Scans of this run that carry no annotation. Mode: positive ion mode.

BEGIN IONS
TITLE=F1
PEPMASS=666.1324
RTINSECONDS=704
117.0890 57
158.9620 66
175.1321 57
226.9465 53
380.2425 50
389.2471 93
409.2620 71
438.2819 81
447.2847 74
467.3020 57
496.3228 91
505.3285 73
563.3709 100
621.4073 75
END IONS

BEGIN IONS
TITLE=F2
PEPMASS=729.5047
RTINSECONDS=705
87.0425 47
117.0886 100
158.9625 82
226.9478 59
233.1746 53
438.2835 61
446.2820 51
447.2899 65
475.2979 46
496.3275 54
505.3269 61
562.3685 52
563.3672 56
726.4771 55
END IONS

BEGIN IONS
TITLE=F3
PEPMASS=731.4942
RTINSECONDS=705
117.0869 6
158.9619 9
359.2179 5
417.2605 6
446.2776 8
447.2887 7
463.2826 5
475.3072 6
504.3285 5
504.8199 6
562.3679 5
679.4559 7
695.4480 6
731.4924 100
END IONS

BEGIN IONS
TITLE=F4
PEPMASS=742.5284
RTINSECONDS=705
117.0893 100
157.1214 79
381.2331 56
389.2458 53
410.2545 61
447.2911 60
468.3000 73
505.3332 72
526.3362 64
555.3591 51
563.3614 49
621.4155 49
716.8185 69
740.4830 72
END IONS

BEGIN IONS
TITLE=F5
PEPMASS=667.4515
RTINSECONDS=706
117.0889 6
175.1301 3
380.2396 5
389.2454 4
409.2635 6
409.7636 3
438.2849 7
447.2883 8
467.3026 5
496.3229 4
505.3293 6
563.3706 6
621.4156 7
667.4498 100
END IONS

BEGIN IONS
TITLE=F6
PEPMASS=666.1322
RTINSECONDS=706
117.0887 43
175.1309 73
226.9492 49
380.2407 62
389.2461 63
409.2644 79
438.2842 77
447.2874 100
467.3042 79
496.3267 45
505.3294 74
525.3513 44
563.3708 66
621.4098 81
END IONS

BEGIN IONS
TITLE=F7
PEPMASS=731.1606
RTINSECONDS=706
99.0795 4
117.0894 6
157.1197 3
175.1306 4
226.9501 5
389.2445 3
405.2435 4
467.3115 3
475.2996 4
505.3282 4
562.3708 3
621.4119 3
679.4573 4
731.1572 100
END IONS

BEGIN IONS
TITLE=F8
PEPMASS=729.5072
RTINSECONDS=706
117.0896 87
157.1208 59
175.1309 100
389.2454 80
405.2427 73
438.2831 61
446.2836 60
447.2874 81
475.2979 62
563.3702 61
621.4161 69
637.4081 68
679.4554 87
695.4459 59
END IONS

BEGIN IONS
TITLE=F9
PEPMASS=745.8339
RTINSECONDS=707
117.0888 5
233.1714 4
389.2459 6
438.2804 4
447.2865 4
467.3028 4
467.8065 4
468.2940 4
496.3235 4
497.3147 6
505.3308 4
526.3335 5
679.4579 4
745.8329 100
END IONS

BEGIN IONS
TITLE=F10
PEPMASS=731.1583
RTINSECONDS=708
117.0886 4
226.9487 5
409.2641 3
417.2612 4
438.2849 3
447.2872 4
467.3054 4
475.2962 4
496.3270 4
505.3306 3
563.3702 3
621.4127 4
679.4514 4
731.1580 100
END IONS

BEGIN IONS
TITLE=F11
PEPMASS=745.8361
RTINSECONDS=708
99.0789 4
186.1227 4
351.2232 4
381.2387 4
389.2461 4
438.2842 4
439.2796 4
447.2850 6
505.3278 4
525.3436 4
526.3359 5
563.3743 4
737.5010 4
745.8337 100
END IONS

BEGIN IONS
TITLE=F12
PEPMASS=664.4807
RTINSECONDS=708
117.0889 64
175.1313 51
226.9493 51
380.2435 63
389.2495 77
409.2629 91
438.2845 75
447.2895 100
467.3080 87
496.3228 52
505.3302 89
525.3428 49
563.3705 71
621.4147 84
END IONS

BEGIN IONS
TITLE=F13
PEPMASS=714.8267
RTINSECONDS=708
99.0776 52
117.0904 100
175.1317 58
389.2438 54
438.2829 84
453.2894 62
467.3036 94
621.4167 63
667.4492 69
667.7855 56
709.4662 61
711.4802 99
711.8216 68
712.1494 70
END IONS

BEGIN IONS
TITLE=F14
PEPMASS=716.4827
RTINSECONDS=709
99.0788 5
389.2448 5
409.2635 5
424.2728 5
447.2943 7
453.2839 8
505.3294 4
554.3567 4
651.4227 5
667.4542 4
667.7861 6
679.4543 5
709.4641 4
716.4821 100
END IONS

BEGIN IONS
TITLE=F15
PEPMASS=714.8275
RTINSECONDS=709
175.1324 100
409.2649 75
419.2578 53
424.2711 67
438.2849 53
453.2888 77
482.3078 65
511.3275 89
593.3841 60
667.4495 73
667.7880 81
679.4519 60
711.8191 85
712.1531 88
END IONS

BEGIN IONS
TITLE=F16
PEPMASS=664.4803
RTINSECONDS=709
117.0891 50
175.1303 55
226.9495 50
380.2434 64
389.2485 74
409.2621 68
409.7668 49
438.2847 70
447.2897 96
467.3074 68
496.3270 51
505.3300 100
563.3707 81
621.4142 75
END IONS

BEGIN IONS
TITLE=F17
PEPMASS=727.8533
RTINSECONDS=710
99.0781 44
117.0887 44
226.9482 43
417.2654 53
417.7643 55
438.2859 50
447.2838 47
463.2828 51
504.3228 63
505.3307 56
563.3723 66
621.4062 46
679.4547 55
685.4293 100
END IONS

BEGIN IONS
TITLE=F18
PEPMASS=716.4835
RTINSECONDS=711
424.2670 4
438.2836 3
447.2856 5
467.3042 5
477.2986 4
505.3368 3
511.3333 3
535.3352 3
540.3453 4
554.3665 3
621.4086 3
668.1216 4
679.4646 3
716.4835 100
END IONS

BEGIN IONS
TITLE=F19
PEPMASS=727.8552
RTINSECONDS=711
117.0897 82
158.9636 71
226.9489 63
388.2393 99
405.2421 66
417.2589 53
446.7811 73
447.2831 68
504.3286 57
505.3318 72
521.3242 54
621.4077 71
679.4540 67
685.4330 100
END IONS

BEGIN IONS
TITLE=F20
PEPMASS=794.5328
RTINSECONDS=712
157.1181 6
158.9627 9
175.1319 6
179.1109 5
226.9491 11
438.2850 7
447.2932 7
460.3045 6
467.3076 6
482.3160 7
540.3477 6
745.5087 10
745.8222 8
794.5320 100
END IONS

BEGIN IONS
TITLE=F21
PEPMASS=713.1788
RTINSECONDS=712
117.0892 98
380.2502 69
389.2474 80
395.2542 72
424.2691 100
447.2815 87
453.2854 95
477.2977 83
482.3104 75
511.8318 68
563.3686 81
621.4138 67
651.4343 67
679.4565 94
END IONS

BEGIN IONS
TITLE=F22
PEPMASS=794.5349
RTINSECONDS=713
87.0439 5
90.9784 4
99.0784 5
115.0714 4
117.0903 8
157.1189 4
226.9473 8
490.8161 4
548.3477 5
570.3611 6
577.3746 4
769.4856 4
792.5504 5
794.5359 100
END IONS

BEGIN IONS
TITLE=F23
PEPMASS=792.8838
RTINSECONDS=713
117.0877 55
157.1206 48
177.1127 46
215.1430 40
216.9201 59
226.9477 100
233.1748 32
431.2744 30
461.2920 31
489.3087 36
716.4911 47
745.8323 44
789.1880 41
790.1968 36
END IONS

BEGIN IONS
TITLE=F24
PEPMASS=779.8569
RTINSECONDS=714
89.0594 4
99.0809 6
117.0883 4
133.0822 4
175.1294 5
226.9475 5
359.2153 4
395.2495 4
403.2423 4
433.2772 3
467.3062 4
731.1601 4
731.4981 4
779.8552 100
END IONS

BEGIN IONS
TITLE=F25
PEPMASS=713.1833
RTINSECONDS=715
117.0883 60
175.1307 100
366.2285 69
409.2624 61
424.2685 89
447.2874 81
467.3070 86
477.2992 67
496.3300 70
505.3321 74
593.3817 65
621.4110 82
651.4281 70
679.4540 98
END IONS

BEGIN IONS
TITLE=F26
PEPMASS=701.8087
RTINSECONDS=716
90.9750 5
117.0906 10
158.9605 10
226.9495 20
389.2500 6
402.2577 5
431.2719 5
433.2722 5
460.3034 5
467.3027 5
489.3183 5
679.4638 5
698.4426 5
701.8084 100
END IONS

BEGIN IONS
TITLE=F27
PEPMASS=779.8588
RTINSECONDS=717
87.0453 4
133.0830 3
226.9474 6
381.2302 3
403.2471 3
447.2840 3
461.2825 6
461.7838 4
496.3275 5
497.3107 3
577.3731 4
651.4203 3
730.8193 4
779.8575 100
END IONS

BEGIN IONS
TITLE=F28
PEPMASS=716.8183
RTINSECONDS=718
99.0792 4
175.1302 4
395.2513 5
409.2662 6
424.2714 6
438.2826 4
453.2916 5
467.3015 4
482.8094 4
505.3276 5
540.3541 4
621.4205 4
709.4672 5
716.8184 100
END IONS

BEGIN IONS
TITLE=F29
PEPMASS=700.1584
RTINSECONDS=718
117.0889 34
158.9632 37
175.1286 27
179.1140 28
226.9481 100
373.2313 24
433.2707 24
447.2888 25
460.2902 23
491.3142 26
496.3305 23
505.3293 30
665.4371 24
698.4602 26
END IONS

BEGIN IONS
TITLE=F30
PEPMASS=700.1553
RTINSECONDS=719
117.0878 44
158.9618 64
226.9485 100
373.2375 31
389.2479 33
431.2778 46
433.2755 30
438.2860 30
447.2877 37
467.3077 32
491.3129 32
505.3298 38
563.3752 29
665.4315 32
END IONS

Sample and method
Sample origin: Rattus norvegicus
Instrument: impact
Sample: method: C18 reversed-phase UHPLC, positive mode, Bruker maXis Impact; material: cecal content
Tags: GNPS, Metabolomics
